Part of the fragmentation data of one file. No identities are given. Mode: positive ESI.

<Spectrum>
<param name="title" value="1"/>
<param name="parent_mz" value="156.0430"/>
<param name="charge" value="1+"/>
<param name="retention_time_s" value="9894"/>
<Mz>56.942 67.935 67.973 70.942 70.956 72.938 83.062 96.937 110.961</Mz>
<rel>50 100 4 25 38 40 27 60 11</rel>
</Spectrum>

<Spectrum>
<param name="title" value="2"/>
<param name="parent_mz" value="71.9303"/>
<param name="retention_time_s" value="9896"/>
<Mz>40.088 40.170 42.034 42.046 44.050 55.018 55.055 55.076 55.935 55.958 57.056 69.937 70.064 71.929</Mz>
<rel>3 3 18 4 51 13 34 2 100 25 14 22 15 62</rel>
</Spectrum>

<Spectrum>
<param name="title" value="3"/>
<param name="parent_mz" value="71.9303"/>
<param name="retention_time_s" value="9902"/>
<Mz>42.034 42.154 43.953 55.054 55.935 57.058 71.930</Mz>
<rel>67 8 15 34 34 31 100</rel>
</Spectrum>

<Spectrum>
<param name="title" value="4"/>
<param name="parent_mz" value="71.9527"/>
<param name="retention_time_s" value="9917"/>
<Mz>40.127 42.035 42.085 42.285 44.049 55.935 55.958 56.048 56.214 57.057 71.952</Mz>
<rel>3 100 6 7 30 80 21 8 5 37 74</rel>
</Spectrum>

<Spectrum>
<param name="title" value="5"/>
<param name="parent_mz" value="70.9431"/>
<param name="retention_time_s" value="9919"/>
<Mz>53.939 53.960 70.942</Mz>
<rel>83 2 100</rel>
</Spectrum>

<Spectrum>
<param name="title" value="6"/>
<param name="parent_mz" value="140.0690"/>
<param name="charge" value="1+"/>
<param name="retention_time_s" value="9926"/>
<Mz>51.941 54.948 55.945 67.933 68.943 81.053 83.930 93.963 95.971 96.078 98.958</Mz>
<rel>2 100 5 3 9 2 22 3 3 28 3</rel>
</Spectrum>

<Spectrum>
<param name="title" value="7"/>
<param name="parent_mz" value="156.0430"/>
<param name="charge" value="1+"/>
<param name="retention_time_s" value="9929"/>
<Mz>51.939 52.939 52.948 68.935 70.956 71.954 71.976 83.930 96.935 112.055 126.970 138.018 138.948</Mz>
<rel>56 63 34 34 100 30 3 96 55 19 78 21 39</rel>
</Spectrum>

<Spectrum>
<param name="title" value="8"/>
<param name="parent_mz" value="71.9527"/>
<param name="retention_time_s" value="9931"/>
<Mz>53.039 55.054 55.173 55.934 55.962 56.050 57.058 57.078 71.952</Mz>
<rel>10 25 3 78 2 6 64 2 100</rel>
</Spectrum>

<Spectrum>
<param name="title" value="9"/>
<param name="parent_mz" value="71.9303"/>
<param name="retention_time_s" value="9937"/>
<Mz>42.034 43.985 55.053 55.934 56.051 57.058 62.483 71.929</Mz>
<rel>30 41 6 83 64 100 25 81</rel>
</Spectrum>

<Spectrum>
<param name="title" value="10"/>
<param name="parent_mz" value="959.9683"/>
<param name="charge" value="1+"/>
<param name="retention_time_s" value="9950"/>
<Mz>494.880 732.164 959.966</Mz>
<rel>6 4 100</rel>
</Spectrum>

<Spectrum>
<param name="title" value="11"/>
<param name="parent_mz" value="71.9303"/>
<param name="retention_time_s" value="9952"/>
<Mz>42.034 43.953 44.050 55.018 55.934 55.955 56.051 57.058 70.066 71.929</Mz>
<rel>28 16 9 21 100 20 16 95 5 48</rel>
</Spectrum>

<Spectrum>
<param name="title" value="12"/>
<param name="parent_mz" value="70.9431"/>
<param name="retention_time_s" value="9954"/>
<Mz>48.479 53.939 55.933 70.942</Mz>
<rel>3 71 10 100</rel>
</Spectrum>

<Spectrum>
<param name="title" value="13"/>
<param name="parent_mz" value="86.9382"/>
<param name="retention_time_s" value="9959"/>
<Mz>40.969 44.022 53.938 55.935 56.942 57.933 59.015 69.934 70.066 70.942 70.971 70.983</Mz>
<rel>34 14 40 21 9 4 3 100 12 91 2 2</rel>
</Spectrum>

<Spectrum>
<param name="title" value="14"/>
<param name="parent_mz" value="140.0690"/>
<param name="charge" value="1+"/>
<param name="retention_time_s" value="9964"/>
<Mz>53.000 54.947 66.949 70.941 83.936 85.942 94.063 94.942 95.974 96.078 98.934 121.952 122.062 123.030</Mz>
<rel>4 100 5 3 17 2 4 3 14 30 5 6 6 5</rel>
</Spectrum>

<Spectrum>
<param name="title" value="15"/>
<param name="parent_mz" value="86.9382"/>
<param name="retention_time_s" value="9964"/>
<Mz>42.964 50.014 53.939 56.943 69.934 70.030 70.942 86.935</Mz>
<rel>4 9 25 43 100 2 45 4</rel>
</Spectrum>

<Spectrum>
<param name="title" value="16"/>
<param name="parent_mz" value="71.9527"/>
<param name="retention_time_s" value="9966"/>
<Mz>42.032 43.017 43.968 44.051 55.935 55.965 56.049 57.057 60.976 70.064 70.080 71.953</Mz>
<rel>14 9 3 15 66 2 53 61 7 24 4 100</rel>
</Spectrum>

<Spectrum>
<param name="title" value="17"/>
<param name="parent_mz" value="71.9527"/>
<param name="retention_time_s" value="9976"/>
<Mz>42.034 44.049 55.055 55.935 55.958 57.057 57.259 70.063 71.952</Mz>
<rel>69 8 13 52 12 31 4 5 100</rel>
</Spectrum>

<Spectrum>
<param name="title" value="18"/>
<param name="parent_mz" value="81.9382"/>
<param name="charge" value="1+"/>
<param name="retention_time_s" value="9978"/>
<Mz>55.935 62.983 63.004 78.040 81.936</Mz>
<rel>100 40 4 20 23</rel>
</Spectrum>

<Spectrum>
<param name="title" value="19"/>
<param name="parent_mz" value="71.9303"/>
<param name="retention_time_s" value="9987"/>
<Mz>40.193 42.034 44.050 55.056 55.083 55.934 55.957 56.051 56.963 57.055 71.928</Mz>
<rel>4 48 7 36 6 100 8 13 10 29 84</rel>
</Spectrum>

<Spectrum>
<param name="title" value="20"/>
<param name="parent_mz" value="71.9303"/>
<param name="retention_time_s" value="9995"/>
<Mz>42.032 42.425 44.050 55.054 55.934 55.957 56.050 56.087 56.223 57.057 71.929</Mz>
<rel>4 2 26 18 32 11 24 1 8 19 100</rel>
</Spectrum>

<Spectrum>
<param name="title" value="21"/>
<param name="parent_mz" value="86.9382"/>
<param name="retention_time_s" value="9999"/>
<Mz>53.939 53.961 57.933 58.063 69.936 69.992 70.066 70.097 70.943</Mz>
<rel>46 2 19 9 100 3 37 2 99</rel>
</Spectrum>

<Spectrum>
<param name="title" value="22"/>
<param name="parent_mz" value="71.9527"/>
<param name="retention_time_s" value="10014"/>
<Mz>40.054 42.034 44.049 53.938 55.054 55.934 55.959 56.064 56.415 57.058 70.064 71.951</Mz>
<rel>1 43 9 13 21 34 5 3 2 19 11 100</rel>
</Spectrum>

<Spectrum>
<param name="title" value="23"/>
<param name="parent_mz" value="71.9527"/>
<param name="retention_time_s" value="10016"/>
<Mz>42.035 44.050 55.054 55.934 55.964 56.051 56.084 56.584 57.058 57.555 71.953</Mz>
<rel>61 24 22 100 3 45 5 5 34 4 52</rel>
</Spectrum>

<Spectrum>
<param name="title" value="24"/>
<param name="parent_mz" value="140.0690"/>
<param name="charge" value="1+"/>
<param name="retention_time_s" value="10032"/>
<Mz>54.947 57.934 68.943 81.055 83.930 94.061 95.973 96.078 98.938 121.952 140.068</Mz>
<rel>100 10 5 13 36 2 8 21 9 4 15</rel>
</Spectrum>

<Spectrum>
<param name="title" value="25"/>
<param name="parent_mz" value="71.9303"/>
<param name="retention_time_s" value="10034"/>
<Mz>40.187 41.039 42.038 42.073 44.014 44.049 53.039 55.052 55.935 56.051 56.071 56.147 57.058 71.929</Mz>
<rel>16 9 74 2 39 35 56 7 57 26 4 2 38 100</rel>
</Spectrum>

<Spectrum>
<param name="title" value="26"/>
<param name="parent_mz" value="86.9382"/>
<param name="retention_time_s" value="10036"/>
<Mz>40.026 40.970 42.966 44.050 53.939 56.943 58.063 58.956 69.935 69.966 70.942</Mz>
<rel>3 10 3 7 4 5 2 6 100 3 23</rel>
</Spectrum>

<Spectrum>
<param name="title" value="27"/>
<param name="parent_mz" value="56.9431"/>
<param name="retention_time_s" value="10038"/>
<Mz>55.935 56.942 56.965</Mz>
<rel>100 29 11</rel>
</Spectrum>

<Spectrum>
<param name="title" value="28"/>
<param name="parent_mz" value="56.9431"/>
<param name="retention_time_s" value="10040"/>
<Mz>55.935 56.049 56.942 56.965 57.053</Mz>
<rel>100 3 24 10 2</rel>
</Spectrum>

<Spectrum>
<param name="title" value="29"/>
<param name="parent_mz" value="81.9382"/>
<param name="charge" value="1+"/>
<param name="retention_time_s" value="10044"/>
<Mz>41.038 41.064 54.947 55.934 65.037 65.069 67.043 81.938</Mz>
<rel>65 4 52 100 70 3 65 20</rel>
</Spectrum>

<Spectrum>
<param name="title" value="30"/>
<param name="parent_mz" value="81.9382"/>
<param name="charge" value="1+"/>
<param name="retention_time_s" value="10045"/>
<Mz>40.987 42.010 54.041 54.947 80.041</Mz>
<rel>100 17 8 21 4</rel>
</Spectrum>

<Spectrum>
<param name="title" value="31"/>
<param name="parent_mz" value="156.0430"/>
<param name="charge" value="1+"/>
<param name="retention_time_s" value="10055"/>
<Mz>51.940 52.947 53.938 55.935 55.965 57.933 67.934 68.935 73.107 93.965 96.934 97.965</Mz>
<rel>85 47 3 100 5 28 51 41 5 30 2 16</rel>
</Spectrum>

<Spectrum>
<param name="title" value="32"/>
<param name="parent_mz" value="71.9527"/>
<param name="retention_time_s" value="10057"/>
<Mz>42.035 43.018 43.951 44.050 53.941 55.054 55.081 55.935 55.957 56.027 56.049 56.071 57.058 71.952</Mz>
<rel>38 7 25 40 2 37 2 50 38 7 53 3 100 93</rel>
</Spectrum>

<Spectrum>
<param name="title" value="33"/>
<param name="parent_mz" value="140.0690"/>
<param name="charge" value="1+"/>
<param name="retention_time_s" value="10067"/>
<Mz>51.940 53.939 54.948 57.934 67.936 82.952 83.930 95.969 96.079 98.962 121.955 140.066</Mz>
<rel>28 3 100 19 17 9 75 5 45 14 15 21</rel>
</Spectrum>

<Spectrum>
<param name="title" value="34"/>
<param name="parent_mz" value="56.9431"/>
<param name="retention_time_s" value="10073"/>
<Mz>55.935 56.942 56.965</Mz>
<rel>100 13 11</rel>
</Spectrum>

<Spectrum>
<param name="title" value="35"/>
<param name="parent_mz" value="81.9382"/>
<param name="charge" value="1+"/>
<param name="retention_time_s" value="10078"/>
<Mz>47.010 55.934</Mz>
<rel>59 100</rel>
</Spectrum>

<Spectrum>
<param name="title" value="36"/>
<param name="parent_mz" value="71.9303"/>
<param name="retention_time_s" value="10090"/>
<Mz>42.033 43.953 43.973 55.054 55.934 55.959 56.050 56.175 56.337 57.058 71.930</Mz>
<rel>57 94 5 31 27 9 84 4 18 43 100</rel>
</Spectrum>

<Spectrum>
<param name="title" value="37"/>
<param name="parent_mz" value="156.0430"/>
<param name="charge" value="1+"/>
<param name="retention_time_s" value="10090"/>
<Mz>51.942 56.942 58.063 68.935 96.958 114.945 121.016 128.116</Mz>
<rel>19 37 65 100 67 40 23 56</rel>
</Spectrum>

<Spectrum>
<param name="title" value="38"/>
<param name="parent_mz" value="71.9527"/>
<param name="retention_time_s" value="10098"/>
<Mz>40.065 40.988 42.034 42.059 44.049 53.040 55.055 55.557 55.935 55.958 57.057 58.064 70.064 71.953</Mz>
<rel>3 7 50 2 13 8 15 2 47 10 17 17 17 100</rel>
</Spectrum>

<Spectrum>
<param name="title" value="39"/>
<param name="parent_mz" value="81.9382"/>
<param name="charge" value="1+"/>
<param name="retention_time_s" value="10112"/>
<Mz>53.939 53.964 56.073 79.943</Mz>
<rel>100 6 3 39</rel>
</Spectrum>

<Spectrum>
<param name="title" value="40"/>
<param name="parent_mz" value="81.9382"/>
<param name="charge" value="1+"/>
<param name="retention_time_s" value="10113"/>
<Mz>40.988 53.039 53.070 54.044 55.934 79.941 81.938</Mz>
<rel>69 100 3 39 64 14 30</rel>
</Spectrum>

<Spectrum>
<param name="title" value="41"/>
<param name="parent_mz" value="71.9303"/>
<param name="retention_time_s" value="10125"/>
<Mz>42.034 43.952 43.977 44.049 44.074 53.041 55.019 55.055 55.083 55.411 55.934 56.048 57.015 57.057 71.930</Mz>
<rel>41 42 3 27 1 8 12 26 1 5 44 46 9 12 100</rel>
</Spectrum>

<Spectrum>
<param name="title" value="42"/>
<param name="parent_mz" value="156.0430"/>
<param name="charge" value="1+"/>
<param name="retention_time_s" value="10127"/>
<Mz>51.939 52.070 67.934 82.956 83.931 84.080 86.093 86.943 96.937 96.985 110.964 111.994 139.884</Mz>
<rel>29 7 100 35 55 19 19 80 57 2 50 10 18</rel>
</Spectrum>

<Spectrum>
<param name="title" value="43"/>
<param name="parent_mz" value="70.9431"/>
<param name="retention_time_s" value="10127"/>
<Mz>43.056 44.049 44.057 49.989 53.939 53.966 55.935 70.942</Mz>
<rel>21 7 7 2 25 1 4 100</rel>
</Spectrum>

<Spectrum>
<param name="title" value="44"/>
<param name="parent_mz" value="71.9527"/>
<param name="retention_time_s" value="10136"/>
<Mz>42.034 44.049 55.934 55.957 56.313 56.337 57.058 57.079 71.951</Mz>
<rel>9 16 39 16 1 1 35 2 100</rel>
</Spectrum>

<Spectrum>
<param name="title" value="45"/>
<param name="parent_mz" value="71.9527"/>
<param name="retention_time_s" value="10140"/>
<Mz>40.071 40.085 42.033 44.049 44.123 53.938 55.935 55.956 56.308 57.058 57.442 70.065 71.952</Mz>
<rel>4 3 26 3 3 6 86 5 3 51 3 23 100</rel>
</Spectrum>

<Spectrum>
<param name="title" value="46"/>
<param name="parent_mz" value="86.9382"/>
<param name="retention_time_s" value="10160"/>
<Mz>40.971 42.966 56.048 56.939 69.934 69.970 70.942 71.091</Mz>
<rel>12 8 23 22 100 2 89 6</rel>
</Spectrum>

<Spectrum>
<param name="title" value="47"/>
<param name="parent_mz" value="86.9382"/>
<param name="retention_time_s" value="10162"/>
<Mz>40.971 42.035 42.967 56.942 57.934 59.065 69.934 70.941</Mz>
<rel>8 22 22 7 6 8 100 47</rel>
</Spectrum>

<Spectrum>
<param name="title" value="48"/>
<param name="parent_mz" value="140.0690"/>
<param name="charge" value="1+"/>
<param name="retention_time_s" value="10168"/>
<Mz>51.939 54.948 57.934 65.942 70.941 81.055 83.931 95.974 96.078 98.096 98.934 98.959 120.953 121.954 122.947</Mz>
<rel>2 100 15 7 5 11 44 28 21 4 6 8 11 17 2</rel>
</Spectrum>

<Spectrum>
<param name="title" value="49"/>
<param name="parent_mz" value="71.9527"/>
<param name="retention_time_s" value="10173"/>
<Mz>40.124 40.177 42.033 43.952 44.048 44.243 49.859 55.055 55.448 55.935 55.955 56.049 56.227 57.058 71.952</Mz>
<rel>4 2 17 7 35 3 9 9 3 97 21 16 3 40 100</rel>
</Spectrum>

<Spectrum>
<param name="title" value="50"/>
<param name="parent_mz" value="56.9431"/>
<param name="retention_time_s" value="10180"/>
<Mz>55.935 56.942 56.965 57.045</Mz>
<rel>100 20 12 2</rel>
</Spectrum>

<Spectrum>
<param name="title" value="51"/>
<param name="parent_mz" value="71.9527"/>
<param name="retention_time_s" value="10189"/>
<Mz>42.035 44.050 44.074 45.033 55.055 55.934 55.956 56.050 56.061 57.056 71.952</Mz>
<rel>33 32 2 19 30 100 49 4 4 34 87</rel>
</Spectrum>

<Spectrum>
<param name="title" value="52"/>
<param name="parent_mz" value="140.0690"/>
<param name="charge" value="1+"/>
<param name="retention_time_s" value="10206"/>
<Mz>50.950 51.940 53.939 54.947 67.962 81.055 83.931 95.974 96.077 98.936 99.101 111.938 121.952 123.050 132.901 140.067</Mz>
<rel>5 14 3 100 4 12 52 16 19 17 3 5 4 10 7 5</rel>
</Spectrum>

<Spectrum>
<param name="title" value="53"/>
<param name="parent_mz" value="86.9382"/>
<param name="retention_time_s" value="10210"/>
<Mz>40.968 41.039 42.041 55.994 56.942 60.034 69.934 70.942</Mz>
<rel>4 13 4 2 35 3 100 73</rel>
</Spectrum>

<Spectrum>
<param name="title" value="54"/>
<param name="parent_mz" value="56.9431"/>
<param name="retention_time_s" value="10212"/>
<Mz>41.026 42.035 56.943</Mz>
<rel>6 5 100</rel>
</Spectrum>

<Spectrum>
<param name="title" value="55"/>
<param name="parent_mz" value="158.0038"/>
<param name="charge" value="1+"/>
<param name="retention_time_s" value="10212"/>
<Mz>43.055 52.948 53.949 60.987 72.986 84.945 85.945 95.948 116.975 116.991</Mz>
<rel>6 9 3 6 100 19 3 4 19 15</rel>
</Spectrum>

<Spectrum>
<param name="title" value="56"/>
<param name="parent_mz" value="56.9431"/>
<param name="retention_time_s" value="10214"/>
<Mz>41.024 56.943</Mz>
<rel>3 100</rel>
</Spectrum>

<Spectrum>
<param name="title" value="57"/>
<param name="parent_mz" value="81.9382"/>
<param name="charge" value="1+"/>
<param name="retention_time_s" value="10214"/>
<Mz>40.987 41.013 53.938 79.942</Mz>
<rel>100 5 25 51</rel>
</Spectrum>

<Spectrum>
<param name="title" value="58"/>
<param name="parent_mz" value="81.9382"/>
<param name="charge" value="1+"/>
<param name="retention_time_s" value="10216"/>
<Mz>67.953 67.990 81.936</Mz>
<rel>100 5 22</rel>
</Spectrum>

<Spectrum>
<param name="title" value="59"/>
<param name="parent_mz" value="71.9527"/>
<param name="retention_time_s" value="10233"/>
<Mz>40.171 40.257 40.313 42.034 43.952 55.054 55.934 55.956 56.050 57.055 57.259 71.953</Mz>
<rel>5 3 12 53 9 36 85 11 35 12 3 100</rel>
</Spectrum>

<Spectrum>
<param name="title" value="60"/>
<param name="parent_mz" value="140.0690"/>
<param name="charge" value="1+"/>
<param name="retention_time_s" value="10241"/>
<Mz>51.940 54.947 55.936 57.935 81.055 82.939 83.930 95.973 96.079 121.960</Mz>
<rel>15 100 3 5 6 4 39 12 24 3</rel>
</Spectrum>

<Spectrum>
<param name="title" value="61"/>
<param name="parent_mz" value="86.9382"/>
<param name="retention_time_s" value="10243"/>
<Mz>43.035 53.940 56.941 69.934 70.941 70.970 71.003 86.935</Mz>
<rel>4 18 6 100 72 3 3 15</rel>
</Spectrum>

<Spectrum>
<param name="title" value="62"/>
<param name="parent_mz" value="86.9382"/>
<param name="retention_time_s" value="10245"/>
<Mz>41.040 41.065 57.931 69.934 70.942</Mz>
<rel>63 3 20 89 100</rel>
</Spectrum>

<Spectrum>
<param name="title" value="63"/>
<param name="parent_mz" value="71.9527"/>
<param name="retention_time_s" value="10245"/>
<Mz>42.035 43.953 43.980 44.051 55.017 55.054 55.528 55.934 55.962 56.050 56.074 56.097 57.057 70.065 71.952</Mz>
<rel>28 17 1 13 11 23 5 59 2 30 2 1 10 17 100</rel>
</Spectrum>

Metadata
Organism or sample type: Homo sapiens
Acquired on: 6545 Q-TOF LC/MS
Dose: 25 uL injection
Title: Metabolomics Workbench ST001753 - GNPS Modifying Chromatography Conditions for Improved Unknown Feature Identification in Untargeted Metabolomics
